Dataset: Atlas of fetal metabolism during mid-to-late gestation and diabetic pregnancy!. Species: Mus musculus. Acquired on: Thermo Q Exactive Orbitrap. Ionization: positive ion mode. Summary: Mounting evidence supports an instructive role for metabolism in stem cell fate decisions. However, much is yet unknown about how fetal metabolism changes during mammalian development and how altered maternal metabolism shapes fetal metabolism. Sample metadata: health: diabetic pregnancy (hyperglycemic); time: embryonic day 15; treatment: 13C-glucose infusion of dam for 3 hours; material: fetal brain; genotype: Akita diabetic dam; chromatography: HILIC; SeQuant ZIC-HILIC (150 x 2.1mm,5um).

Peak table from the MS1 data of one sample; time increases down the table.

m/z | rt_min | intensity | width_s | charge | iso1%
264.054 | 8.14 | 4.5e4 | 37 | - | -
271.103 | 8.14 | 3.9e4 | 19 | - | -
176.117 | 8.19 | 7.8e4 | 18 | - | -
172.133 | 8.19 | 7.5e4 | 18 | - | -
177.100 | 8.19 | 7.5e4 | 15 | - | -
176.128 | 8.19 | 7.2e4 | 15 | - | -
485.128 | 8.19 | 6.3e4 | 15 | - | -
387.190 | 8.19 | 6.1e4 | 15 | - | -
187.019 | 8.19 | 5.4e4 | 15 | - | -
238.092 | 8.19 | 4.6e4 | 22 | - | -
330.169 | 8.19 | 3.8e4 | 62 | - | -
298.096 | 8.19 | 3.8e4 | 25 | - | -
511.095 | 8.24 | 1.8e5 | 15 | - | -
378.069 | 8.24 | 1.8e5 | 19 | - | -
302.063 | 8.24 | 1.1e5 | 22 | - | -
212.178 | 8.24 | 1.1e5 | 22 | - | -
275.052 | 8.24 | 8.5e4 | 19 | - | -
144.982 | 8.24 | 8.1e4 | 261 | - | -
560.078 | 8.24 | 4.7e4 | 12 | - | -
185.048 | 8.24 | 4.4e4 | 25 | - | -
250.092 | 8.24 | 3.9e4 | 22 | - | -
270.100 | 8.24 | 3.8e4 | 15 | - | -
154.044 | 8.24 | 3.7e4 | 734 | - | -
309.128 | 8.24 | 3.7e4 | 15 | - | -
329.148 | 8.24 | 3.5e4 | 12 | - | -
190.047 | 8.29 | 1.9e5 | 18 | - | -
282.118 | 8.29 | 1.8e5 | 22 | - | -
356.086 | 8.29 | 1.6e5 | 25 | - | -
431.072 | 8.29 | 1.5e5 | 15 | - | -
212.015 | 8.29 | 1.2e5 | 40 | - | -
195.003 | 8.29 | 1.2e5 | 18 | - | -
360.149 | 8.29 | 9.2e4 | 55 | 1 | 23
112.051 | 8.29 | 7.9e4 | 22 | - | -
306.058 | 8.29 | 7.3e4 | 15 | - | -
164.055 | 8.29 | 6.4e4 | 25 | - | -
156.024 | 8.29 | 6.0e4 | 56 | - | -
156.097 | 8.29 | 5.4e4 | 22 | - | -
176.039 | 8.29 | 4.3e4 | 15 | - | -
146.980 | 8.29 | 3.7e4 | 224 | - | -
380.191 | 8.29 | 3.2e4 | 142 | - | -
111.055 | 8.29 | 3.1e4 | 87 | - | -
365.105 | 8.29 | 3.0e4 | 19 | - | -
360.059 | 8.29 | 2.6e4 | 12 | - | -
310.112 | 8.34 | 1.2e5 | 22 | 1 | 30
205.081 | 8.34 | 1.1e5 | 22 | - | -
159.112 | 8.34 | 6.8e4 | 43 | - | -
212.115 | 8.34 | 3.0e4 | 16 | - | -
208.190 | 8.34 | 1.9e4 | 78 | - | -
171.100 | 8.34 | 1.7e4 | 44 | - | -
340.027 | 8.40 | 8.4e4 | 28 | - | -
400.243 | 8.40 | 8.4e4 | 348 | - | -
172.072 | 8.40 | 5.9e4 | 22 | - | -
347.024 | 8.40 | 4.5e4 | 13 | - | -
384.056 | 8.40 | 4.5e4 | 13 | - | -
216.014 | 8.40 | 4.4e4 | 16 | - | -
508.108 | 8.40 | 4.1e4 | 19 | - | -
442.184 | 8.40 | 3.3e4 | 16 | - | -
791.153 | 8.40 | 2.7e4 | 13 | - | -
280.102 | 8.40 | 2.6e4 | 12 | - | -
207.124 | 8.40 | 2.3e4 | 85 | - | -
319.124 | 8.40 | 2.1e4 | 16 | - | -
183.101 | 8.40 | 1.5e4 | 25 | - | -
292.102 | 8.40 | 1.5e4 | 12 | - | -
423.130 | 8.45 | 1.8e5 | 16 | - | -
423.078 | 8.45 | 1.6e5 | 12 | - | -
342.069 | 8.45 | 1.4e5 | 19 | - | -
234.024 | 8.45 | 1.2e5 | 16 | - | -
819.123 | 8.45 | 1.2e5 | 12 | - | -
630.070 | 8.45 | 1.1e5 | 19 | 1 | 26
264.047 | 8.45 | 9.3e4 | 37 | - | -
260.052 | 8.45 | 7.2e4 | 19 | - | -
290.020 | 8.45 | 7.1e4 | 12 | - | -
519.178 | 8.45 | 6.1e4 | 47 | - | -
213.040 | 8.45 | 4.8e4 | 16 | - | -
470.143 | 8.45 | 4.5e4 | 25 | - | -
519.126 | 8.45 | 4.3e4 | 16 | - | -
237.196 | 8.45 | 2.9e4 | 616 | - | -
347.166 | 8.45 | 2.9e4 | 19 | - | -
405.009 | 8.45 | 2.4e4 | 13 | - | -
168.065 | 8.45 | 2.3e4 | 38 | - | -
343.123 | 8.45 | 1.8e4 | 16 | - | -
288.118 | 8.45 | 1.8e4 | 28 | - | -
212.061 | 8.50 | 1.6e5 | 56 | - | -
615.153 | 8.50 | 1.4e5 | 19 | 1 | 29
639.071 | 8.50 | 1.1e5 | 13 | - | -
450.018 | 8.50 | 8.6e4 | 16 | - | -
255.064 | 8.50 | 5.0e4 | 22 | - | -
138.055 | 8.50 | 4.4e4 | 22 | - | -
422.035 | 8.50 | 4.4e4 | 16 | - | -
614.108 | 8.50 | 3.4e4 | 16 | - | -
192.003 | 8.50 | 3.0e4 | 19 | - | -
156.082 | 8.50 | 2.8e4 | 34 | - | -
206.113 | 8.50 | 2.6e4 | 16 | - | -
191.960 | 8.50 | 2.6e4 | 31 | - | -
171.138 | 8.50 | 1.6e4 | 22 | - | -
143.039 | 8.50 | 1.5e4 | 31 | - | -
212.176 | 8.55 | 1.9e5 | 35 | - | -
749.106 | 8.55 | 1.6e5 | 19 | 1 | 26
180.086 | 8.55 | 8.2e4 | 22 | - | -
491.032 | 8.55 | 6.1e4 | 22 | - | -
383.217 | 8.55 | 4.5e4 | 138 | - | -
156.069 | 8.55 | 3.6e4 | 28 | - | -
466.061 | 8.55 | 3.6e4 | 12 | - | -
506.013 | 8.55 | 3.4e4 | 16 | - | -
257.041 | 8.55 | 2.7e4 | 16 | - | -
428.269 | 8.55 | 2.7e4 | 16 | - | -
262.068 | 8.55 | 2.6e4 | 16 | - | -
295.095 | 8.55 | 2.3e4 | 16 | - | -
193.032 | 8.55 | 2.2e4 | 16 | - | -
450.004 | 8.55 | 2.0e4 | 22 | - | -
468.015 | 8.55 | 1.7e4 | 19 | - | -
142.044 | 8.61 | 1.4e5 | 16 | - | -
890.125 | 8.61 | 7.9e4 | 16 | - | -
494.080 | 8.61 | 7.0e4 | 12 | - | -
212.053 | 8.61 | 5.3e4 | 22 | - | -
214.014 | 8.61 | 3.9e4 | 22 | - | -
175.082 | 8.61 | 3.3e4 | 19 | - | -
635.099 | 8.61 | 3.3e4 | 12 | - | -
422.223 | 8.61 | 2.7e4 | 19 | - | -
382.133 | 8.61 | 2.7e4 | 19 | - | -
591.036 | 8.61 | 2.5e4 | 16 | - | -
732.051 | 8.61 | 2.5e4 | 12 | - | -
428.136 | 8.61 | 2.0e4 | 13 | - | -
561.196 | 8.61 | 2.0e4 | 12 | - | -
272.087 | 8.61 | 1.7e4 | 19 | - | -
241.048 | 8.66 | 2.0e5 | 22 | - | -
142.071 | 8.66 | 2.0e5 | 22 | - | -
142.009 | 8.66 | 1.7e5 | 22 | - | -
710.073 | 8.66 | 1.5e5 | 19 | 1 | 16
184.010 | 8.66 | 1.2e5 | 31 | - | -
142.019 | 8.66 | 1.2e5 | 19 | - | -
262.103 | 8.66 | 1.0e5 | 31 | 1 | 16
851.092 | 8.66 | 6.9e4 | 16 | - | -
323.180 | 8.66 | 4.6e4 | 16 | - | -
156.099 | 8.66 | 4.6e4 | 19 | - | -
156.083 | 8.66 | 4.6e4 | 19 | - | -
469.105 | 8.66 | 4.3e4 | 19 | - | -
142.003 | 8.66 | 4.1e4 | 16 | - | -
142.035 | 8.66 | 4.0e4 | 22 | - | -
449.109 | 8.66 | 3.4e4 | 25 | - | -
327.008 | 8.66 | 3.1e4 | 129 | - | -
169.133 | 8.66 | 1.6e4 | 44 | - | -
278.098 | 8.66 | 1.5e4 | 13 | - | -
156.050 | 8.66 | 1.4e4 | 28 | - | -
117.066 | 8.66 | 1.3e4 | 216 | - | -
116.107 | 8.66 | 1.3e4 | 22 | - | -
309.165 | 8.71 | 1.9e5 | 19 | 1 | 29
220.003 | 8.71 | 1.6e5 | 25 | - | -
466.020 | 8.71 | 8.5e4 | 16 | - | -
143.023 | 8.71 | 8.3e4 | 22 | - | -
847.120 | 8.71 | 7.9e4 | 12 | - | -
319.160 | 8.71 | 7.8e4 | 16 | - | -
157.074 | 8.71 | 7.2e4 | 44 | - | -
587.065 | 8.71 | 6.8e4 | 16 | - | -
315.185 | 8.71 | 5.6e4 | 19 | - | -
235.092 | 8.71 | 4.8e4 | 38 | - | -
494.132 | 8.71 | 4.7e4 | 19 | - | -
607.039 | 8.71 | 3.9e4 | 13 | - | -
212.135 | 8.71 | 3.8e4 | 34 | - | -
382.067 | 8.71 | 3.0e4 | 16 | - | -
245.089 | 8.71 | 2.7e4 | 19 | - | -
423.182 | 8.71 | 2.4e4 | 129 | - | -
171.088 | 8.71 | 2.2e4 | 44 | - | -
382.199 | 8.71 | 2.1e4 | 34 | - | -
205.022 | 8.71 | 1.8e4 | 13 | - | -
335.103 | 8.71 | 1.7e4 | 12 | - | -
246.049 | 8.71 | 1.7e4 | 16 | - | -
284.042 | 8.71 | 1.4e4 | 16 | - | -
198.124 | 8.71 | 1.1e4 | 25 | - | -
276.155 | 8.76 | 2.1e5 | 16 | 1 | 12
305.027 | 8.76 | 1.8e5 | 25 | - | -
142.007 | 8.76 | 1.7e5 | 22 | - | -
141.980 | 8.76 | 1.7e5 | 16 | - | -
142.020 | 8.76 | 1.5e5 | 22 | - | -
446.046 | 8.76 | 1.2e5 | 19 | - | -
343.011 | 8.76 | 9.7e4 | 22 | - | -
221.076 | 8.76 | 6.9e4 | 28 | - | -
156.055 | 8.76 | 5.5e4 | 50 | - | -
304.161 | 8.76 | 4.1e4 | 16 | - | -
431.090 | 8.76 | 3.5e4 | 13 | - | -
142.017 | 8.76 | 3.3e4 | 19 | - | -
179.982 | 8.76 | 3.0e4 | 31 | - | -
232.140 | 8.76 | 2.9e4 | 12 | - | -
290.145 | 8.76 | 2.7e4 | 12 | - | -
385.058 | 8.76 | 2.7e4 | 19 | - | -
142.039 | 8.76 | 2.6e4 | 16 | - | -
142.011 | 8.76 | 2.5e4 | 16 | - | -
380.157 | 8.76 | 2.4e4 | 22 | - | -
185.990 | 8.76 | 1.9e4 | 25 | - | -
143.081 | 8.76 | 1.9e4 | 177 | - | -
335.063 | 8.76 | 1.8e4 | 19 | - | -
349.053 | 8.81 | 1.5e5 | 19 | - | -
205.035 | 8.81 | 4.7e4 | 34 | - | -
490.072 | 8.81 | 3.2e4 | 16 | - | -
137.046 | 8.81 | 3.1e4 | 16 | - | -
233.149 | 8.81 | 3.0e4 | 16 | - | -
409.121 | 8.81 | 2.7e4 | 13 | - | -
305.108 | 8.81 | 2.3e4 | 22 | - | -
262.139 | 8.81 | 2.1e4 | 13 | - | -
219.134 | 8.81 | 1.8e4 | 19 | - | -
559.156 | 8.81 | 1.5e4 | 34 | - | -
194.138 | 8.81 | 1.2e4 | 28 | - | -
213.179 | 8.81 | 1.2e4 | 35 | - | -
663.059 | 8.87 | 7.2e4 | 13 | - | -
545.985 | 8.87 | 4.5e4 | 13 | - | -
465.077 | 8.87 | 3.7e4 | 19 | - | -
403.003 | 8.87 | 3.5e4 | 13 | - | -
142.049 | 8.87 | 3.2e4 | 19 | - | -
277.096 | 8.87 | 1.9e4 | 22 | - | -
152.128 | 8.87 | 1.7e4 | 31 | - | -
217.082 | 8.87 | 1.6e4 | 25 | - | -
335.073 | 8.92 | 1.2e5 | 19 | - | -
184.142 | 8.92 | 7.3e4 | 38 | - | -
639.123 | 8.92 | 6.1e4 | 19 | - | -
422.977 | 8.92 | 5.2e4 | 13 | - | -
248.087 | 8.92 | 4.0e4 | 25 | - | -
522.202 | 8.92 | 3.6e4 | 25 | - | -
308.031 | 8.92 | 2.6e4 | 50 | - | -
476.092 | 8.92 | 2.2e4 | 13 | - | -
248.076 | 8.92 | 2.2e4 | 13 | - | -
120.966 | 8.92 | 1.4e4 | 31 | - | -
212.127 | 8.97 | 1.7e5 | 56 | - | -
233.113 | 8.97 | 8.9e4 | 19 | - | -
88.113 | 8.97 | 4.8e4 | 25 | - | -
543.074 | 8.97 | 4.5e4 | 16 | - | -
299.969 | 8.97 | 4.3e4 | 22 | - | -
212.065 | 8.97 | 4.1e4 | 9 | - | -
502.943 | 8.97 | 3.9e4 | 12 | - | -
261.985 | 8.97 | 3.5e4 | 19 | - | -
308.150 | 8.97 | 2.6e4 | 41 | - | -
401.917 | 8.97 | 1.5e4 | 28 | - | -
190.107 | 9.02 | 2.0e5 | 366 | 1 | 10
212.059 | 9.02 | 1.7e5 | 25 | - | -
389.131 | 9.02 | 1.6e5 | 19 | 1 | 16
150.067 | 9.02 | 1.1e5 | 22 | - | -
588.085 | 9.02 | 9.7e4 | 16 | - | -
205.082 | 9.02 | 9.5e4 | 19 | - | -
130.050 | 9.02 | 9.4e4 | 50 | - | -
459.901 | 9.02 | 5.7e4 | 16 | - | -
212.137 | 9.02 | 5.5e4 | 25 | - | -
379.935 | 9.02 | 4.8e4 | 19 | - | -
195.088 | 9.02 | 4.4e4 | 135 | - | -
304.078 | 9.02 | 3.8e4 | 22 | - | -
132.102 | 9.02 | 3.4e4 | 145 | - | -
212.120 | 9.02 | 3.3e4 | 41 | - | -
424.037 | 9.02 | 3.1e4 | 22 | - | -
203.083 | 9.02 | 3.0e4 | 15 | - | -
308.146 | 9.02 | 2.9e4 | 19 | - | -
122.081 | 9.02 | 2.7e4 | 190 | - | -
179.048 | 9.02 | 2.6e4 | 28 | - | -
329.156 | 9.02 | 2.0e4 | 19 | - | -
110.032 | 9.02 | 1.9e4 | 12 | - | -
408.075 | 9.02 | 1.9e4 | 16 | - | -
337.115 | 9.02 | 1.8e4 | 12 | - | -
432.237 | 9.02 | 1.6e4 | 133 | - | -
210.061 | 9.02 | 1.5e4 | 50 | - | -
311.099 | 9.02 | 1.3e4 | 22 | - | -
402.055 | 9.07 | 1.8e5 | 22 | 1 | 20
212.175 | 9.07 | 1.6e5 | 53 | - | -
194.117 | 9.07 | 1.1e5 | 388 | - | -
109.029 | 9.07 | 5.9e4 | 16 | - | -
212.108 | 9.07 | 5.3e4 | 110 | - | -
207.005 | 9.07 | 5.1e4 | 19 | - | -
181.070 | 9.07 | 4.1e4 | 12 | - | -
562.153 | 9.07 | 4.0e4 | 19 | - | -
545.043 | 9.07 | 3.5e4 | 15 | - | -
112.051 | 9.07 | 3.4e4 | 22 | - | -
336.893 | 9.07 | 3.3e4 | 19 | - | -
196.080 | 9.07 | 3.2e4 | 129 | - | -
353.920 | 9.07 | 2.9e4 | 19 | - | -
469.049 | 9.07 | 2.8e4 | 19 | - | -
285.120 | 9.07 | 2.8e4 | 19 | - | -
414.883 | 9.07 | 2.4e4 | 19 | - | -
284.133 | 9.07 | 2.4e4 | 31 | - | -
405.065 | 9.07 | 2.3e4 | 19 | - | -
116.011 | 9.07 | 2.1e4 | 15 | - | -
247.047 | 9.07 | 1.8e4 | 50 | - | -
365.206 | 9.07 | 1.7e4 | 229 | - | -
457.925 | 9.07 | 1.7e4 | 12 | - | -
84.044 | 9.07 | 1.7e4 | 44 | - | -
166.086 | 9.07 | 1.6e4 | 126 | - | -
76.040 | 9.07 | 1.5e4 | 22 | - | -
150.058 | 9.07 | 1.4e4 | 31 | - | -
216.063 | 9.07 | 1.3e4 | 19 | - | -
170.129 | 9.07 | 1.1e4 | 19 | - | -
160.133 | 9.07 | 9.9e3 | 50 | - | -
198.076 | 9.13 | 1.6e5 | 19 | - | -
215.102 | 9.13 | 6.2e4 | 22 | - | -
188.176 | 9.13 | 5.5e4 | 135 | - | -
228.123 | 9.13 | 4.6e4 | 69 | - | -
152.070 | 9.13 | 4.6e4 | 19 | - | -
281.073 | 9.13 | 4.5e4 | 25 | - | -
256.927 | 9.13 | 4.2e4 | 25 | - | -
109.076 | 9.13 | 4.0e4 | 28 | - | -
279.685 | 9.13 | 3.9e4 | 22 | - | -
249.046 | 9.13 | 3.7e4 | 25 | - | -
125.071 | 9.13 | 3.4e4 | 200 | - | -
333.086 | 9.13 | 3.3e4 | 56 | - | -
307.945 | 9.13 | 2.9e4 | 37 | - | -
276.074 | 9.13 | 2.7e4 | 25 | - | -
304.059 | 9.13 | 2.7e4 | 19 | - | -
289.038 | 9.13 | 2.4e4 | 19 | - | -
707.096 | 9.13 | 2.4e4 | 12 | - | -
358.875 | 9.13 | 2.3e4 | 22 | - | -
308.230 | 9.13 | 2.3e4 | 44 | - | -
220.058 | 9.13 | 2.2e4 | 12 | - | -
287.032 | 9.13 | 2.2e4 | 19 | - | -
198.170 | 9.13 | 2.1e4 | 15 | - | -
247.039 | 9.13 | 2.0e4 | 22 | - | -
157.097 | 9.13 | 1.9e4 | 160 | - | -
193.988 | 9.13 | 1.8e4 | 44 | - | -
302.071 | 9.13 | 1.7e4 | 22 | - | -
140.011 | 9.13 | 1.7e4 | 12 | - | -
301.070 | 9.13 | 1.6e4 | 25 | - | -
233.059 | 9.13 | 1.5e4 | 25 | - | -
468.242 | 9.13 | 1.3e4 | 47 | - | -
273.954 | 9.13 | 1.2e4 | 12 | - | -
212.105 | 9.18 | 1.6e5 | 126 | - | -
212.179 | 9.18 | 1.3e5 | 13 | - | -
212.015 | 9.18 | 1.2e5 | 13 | - | -
237.015 | 9.18 | 1.1e5 | 16 | - | -
264.047 | 9.18 | 9.9e4 | 19 | - | -
267.056 | 9.18 | 8.6e4 | 19 | - | -
310.112 | 9.18 | 7.1e4 | 16 | - | -
432.066 | 9.18 | 5.2e4 | 19 | 1 | 43
314.032 | 9.18 | 5.0e4 | 16 | - | -
280.070 | 9.18 | 4.8e4 | 25 | - | -
212.111 | 9.18 | 4.8e4 | 50 | - | -
246.036 | 9.18 | 4.5e4 | 25 | - | -
176.961 | 9.18 | 4.2e4 | 34 | - | -
284.083 | 9.18 | 4.2e4 | 25 | - | -
617.948 | 9.18 | 3.8e4 | 41 | - | -
238.019 | 9.18 | 3.6e4 | 16 | - | -
257.149 | 9.18 | 3.5e4 | 126 | - | -
265.050 | 9.18 | 3.5e4 | 16 | - | -
286.028 | 9.18 | 3.3e4 | 19 | - | -
618.073 | 9.18 | 3.2e4 | 28 | - | -
298.992 | 9.18 | 3.2e4 | 22 | - | -
316.039 | 9.18 | 3.1e4 | 13 | - | -
311.116 | 9.18 | 2.7e4 | 16 | - | -
255.026 | 9.18 | 2.6e4 | 16 | - | -
312.087 | 9.18 | 2.6e4 | 13 | - | -
278.909 | 9.18 | 2.5e4 | 25 | - | -
617.822 | 9.18 | 2.2e4 | 44 | - | -
294.057 | 9.18 | 2.2e4 | 13 | - | -
282.076 | 9.18 | 2.2e4 | 22 | - | -
193.133 | 9.18 | 2.1e4 | 167 | - | -
240.026 | 9.18 | 2.0e4 | 13 | - | -
213.048 | 9.18 | 1.9e4 | 13 | - | -
434.072 | 9.18 | 1.9e4 | 16 | - | -
309.015 | 9.18 | 1.7e4 | 22 | - | -
89.071 | 9.18 | 1.6e4 | 131 | - | -
496.969 | 9.18 | 1.2e4 | 16 | - | -
219.005 | 9.23 | 1.6e5 | 19 | - | -
308.074 | 9.23 | 1.6e5 | 19 | 1 | 29
313.029 | 9.23 | 1.4e5 | 19 | - | -
291.047 | 9.23 | 1.1e5 | 19 | 1 | 27
276.047 | 9.23 | 7.8e4 | 19 | - | -
290.063 | 9.23 | 7.2e4 | 16 | 1 | 25
277.050 | 9.23 | 5.1e4 | 16 | 1 | 32
171.005 | 9.23 | 4.7e4 | 19 | - | -
220.008 | 9.23 | 4.7e4 | 19 | - | -
221.011 | 9.23 | 4.3e4 | 19 | - | -
222.015 | 9.23 | 3.6e4 | 16 | - | -
160.097 | 9.23 | 3.5e4 | 252 | - | -
315.036 | 9.23 | 3.5e4 | 16 | - | -
282.100 | 9.23 | 3.4e4 | 31 | - | -
347.166 | 9.23 | 3.4e4 | 16 | - | -
239.022 | 9.23 | 3.1e4 | 16 | - | -
311.082 | 9.23 | 2.8e4 | 16 | - | -
261.120 | 9.23 | 2.8e4 | 53 | - | -
316.133 | 9.23 | 2.7e4 | 16 | - | -
312.119 | 9.23 | 2.3e4 | 13 | - | -
618.198 | 9.23 | 2.3e4 | 34 | - | -
140.994 | 9.23 | 2.3e4 | 13 | - | -
223.018 | 9.23 | 2.1e4 | 19 | - | -
317.042 | 9.23 | 2.0e4 | 16 | - | -
213.015 | 9.23 | 2.0e4 | 94 | - | -
343.039 | 9.23 | 1.6e4 | 16 | - | -
332.053 | 9.23 | 1.6e4 | 28 | - | -
118.052 | 9.23 | 1.2e4 | 41 | - | -
201.112 | 9.23 | 1.0e4 | 25 | - | -
231.011 | 9.28 | 9.1e4 | 19 | - | -
303.047 | 9.28 | 6.4e4 | 22 | - | -
321.057 | 9.28 | 3.2e4 | 25 | - | -
240.925 | 9.28 | 2.5e4 | 25 | - | -
346.124 | 9.28 | 2.2e4 | 28 | - | -
198.943 | 9.28 | 1.7e4 | 25 | - | -
156.102 | 9.28 | 1.4e4 | 76 | - | -
398.993 | 9.28 | 1.4e4 | 16 | - | -
226.055 | 9.33 | 7.7e4 | 38 | - | -
333.059 | 9.33 | 5.2e4 | 22 | - | -
428.078 | 9.33 | 3.4e4 | 16 | - | -
316.032 | 9.33 | 2.8e4 | 16 | - | -
246.985 | 9.33 | 2.0e4 | 22 | - | -
554.077 | 9.33 | 1.4e4 | 13 | - | -
587.098 | 9.39 | 1.3e5 | 19 | 1 | 41
590.108 | 9.39 | 9.4e4 | 19 | - | -
589.043 | 9.39 | 8.1e4 | 16 | 1 | 35
315.185 | 9.39 | 7.2e4 | 22 | - | -
